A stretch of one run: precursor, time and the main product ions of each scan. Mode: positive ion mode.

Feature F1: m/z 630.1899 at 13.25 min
Tall (above 30% of base peak): 223.0634	281.0508	355.0697
Medium (10-30%): 225.0425	266.9986	285.0093	299.0606
Short (below 10%): 149.0448	207.0322	297.0823	341.0172	359.0273	371.1007	429.0891

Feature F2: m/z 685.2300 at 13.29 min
Tall (above 30% of base peak): 467.4009	596.8582	627.4346	629.4667	667.5901	668.5684
Medium (10-30%): 306.2204	356.1365	512.9444	599.7061	626.7042
Short (below 10%): 164.8471	267.1682	281.8444	332.2860	335.9373	379.2527	383.1888	430.1910	458.1753	500.1530	524.3406	536.3017	545.1979	569.2824	571.2775	580.8434	591.1984	608.8543	616.6084	621.1320	622.0797	625.0704	640.6297	649.2056	678.7969

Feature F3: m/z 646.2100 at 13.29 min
Tall (above 30% of base peak): 597.1218	611.1589
Medium (10-30%): 357.1400	373.0337	374.0963	375.1859	448.1430	449.1509	596.2737	629.5599
Short (below 10%): 223.0484	224.1082	225.0207	355.1127	355.9591	358.1172	359.0880	371.0318	372.1432	440.1282	447.2127	581.2285	582.8705	588.1898	595.1273	599.5561	601.4079	627.3586	628.3495	637.4592

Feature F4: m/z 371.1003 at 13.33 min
Tall (above 30% of base peak): 266.9989	285.0095	355.0699
Medium (10-30%): 281.0509
Short (below 10%): 92.0577	99.8521	106.0856	133.0862	134.0677	149.0442	235.1866	244.1474	268.9786	299.0622	310.8802	339.0348

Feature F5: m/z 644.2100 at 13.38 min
Tall (above 30% of base peak): 371.1485	373.0651	595.0758	627.5673
Medium (10-30%): 225.1143	355.1208	356.2892	357.0177	372.2253	447.2561	459.2776	594.0057	609.2355	626.5440
Short (below 10%): 223.1275	224.0470	265.1004	303.1621	325.2688	405.2001	414.4600	429.5244	437.7701	445.0977	446.3611	559.1440	570.2528	579.1476	583.9621	584.5639	585.9547	587.0938	608.3543	622.5547	625.5850	635.6302

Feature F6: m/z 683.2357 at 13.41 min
Tall (above 30% of base peak): 594.9525	598.1813	623.2216	624.8370	625.8257	627.3748	645.5320	646.7438	665.3475	666.3805
Medium (10-30%): 369.3686	429.3787	447.1424	461.0727	465.2159	466.4259	543.4211	552.6815	565.1545	566.7844	596.1248	601.1586	614.4966	640.0818	647.5447	653.6599	673.5366	674.6210
Short (below 10%): 293.2320	365.1934	370.7188	599.4091	638.8035	651.1039	657.4180	675.6069

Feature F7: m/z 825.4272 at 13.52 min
Tall (above 30% of base peak): 425.2268	511.2628
Medium (10-30%): 353.1898	495.2619	525.3207	769.3591
Short (below 10%): 93.9802	182.0791	225.1831	301.9564	305.2149	400.4758	411.2892	544.0905	567.7993	580.6535	636.6063	691.0663	698.8810	719.4511	753.9501

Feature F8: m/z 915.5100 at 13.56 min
Tall (above 30% of base peak): 525.2403	825.3909
Medium (10-30%): 511.2578
Short (below 10%): 824.1360

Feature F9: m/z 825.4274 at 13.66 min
Tall (above 30% of base peak): 93.8923	103.9503	158.9565	369.1569	387.1710	425.2297	511.2634	524.8536	588.3295	589.3364	606.3256	702.5994	706.1921	769.4442
Medium (10-30%): 172.1576	697.8225

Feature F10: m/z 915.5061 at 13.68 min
Tall (above 30% of base peak): 302.9549	425.2269	511.2635	525.2787
Medium (10-30%): 362.9766	495.2687	529.1473	573.2126	693.3785
Short (below 10%): 140.1538	250.1539	286.9919	320.9668	360.9187	362.9118	387.1725	443.2378	498.6717	511.1299	608.3261	855.4448	859.6517	885.3877

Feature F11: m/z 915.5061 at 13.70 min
Tall (above 30% of base peak): 525.2174	825.3497
Medium (10-30%): 855.3572
Short (below 10%): 511.2548	699.4122	824.0378	857.3922

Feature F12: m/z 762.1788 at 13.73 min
Tall (above 30% of base peak): 149.0447	221.0841	460.9514	534.9695
Medium (10-30%): 147.0655	400.9845
Short (below 10%): 167.0546	207.0319	225.0426	239.0952	266.9995	281.0508	285.0099	299.0624	326.9648	341.0175	344.9769	355.0701	415.0385	418.9933

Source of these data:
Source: Homo sapiens
Instrument: LTQ Velos ETD
Material: cerebrospinal fluid
Clinical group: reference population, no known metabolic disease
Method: LC-MS/MS lipidomics, positive mode
Dataset: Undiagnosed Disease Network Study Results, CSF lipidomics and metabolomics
